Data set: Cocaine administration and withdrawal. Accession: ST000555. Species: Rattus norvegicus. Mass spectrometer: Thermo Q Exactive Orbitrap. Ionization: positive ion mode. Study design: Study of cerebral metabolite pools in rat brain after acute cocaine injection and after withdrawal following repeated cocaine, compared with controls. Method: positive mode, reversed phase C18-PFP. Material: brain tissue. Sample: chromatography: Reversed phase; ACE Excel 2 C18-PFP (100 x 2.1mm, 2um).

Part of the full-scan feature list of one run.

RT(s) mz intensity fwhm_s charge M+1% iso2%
236 191.2 4.0e4 4 - - -
236 292.8 9.2e4 1 - - -
236 903.8 8.8e4 4 - - -
236 875.9 8.7e4 4 - - -
236 973.2 7.0e4 4 - - -
236 997.6 6.1e4 2 - - -
236 948.5 6.0e4 3 - - -
236 968.4 4.8e4 3 - - -
236 984.1 4.7e4 3 - - -
236 976.5 4.4e4 6 - - -
237 961.4 1.1e5 7 1 32 -
237 915.1 1.0e5 3 1 68 -
237 875.5 8.2e4 3 1 62 -
237 972.2 6.9e4 3 - - -
237 935.9 6.6e4 3 - - -
237 857.1 5.7e4 4 - - -
237 930.7 5.6e4 3 - - -
237 963.8 5.3e4 5 - - -
237 863.1 5.1e4 3 - - -
237 993.6 4.8e4 4 - - -
237 976.9 4.8e4 5 - - -
237 642.5 4.2e4 2 - - -
237 868.8 4.1e4 6 - - -
237 684.0 4.1e4 3 1 61 -
237 933.1 4.0e4 3 - - -
237 884.2 1.3e5 3 1 28 -
237 977.5 7.3e4 3 1 66 -
237 525.1 6.8e4 3 - - -
237 964.8 5.4e4 4 1 86 -
237 516.4 5.1e4 2 - - -
237 886.4 4.8e4 5 - - -
237 887.3 4.5e4 3 - - -
237 317.2 4.4e4 3 - - -
237 526.6 4.0e4 3 - - -
237 904.7 1.4e5 3 - - -
237 203.1 1.0e5 2 - - -
237 857.4 4.3e4 3 - - -
237 868.2 4.1e4 5 - - -
237 225.2 4.1e4 3 - - -
238 938.3 9.1e4 2 - - -
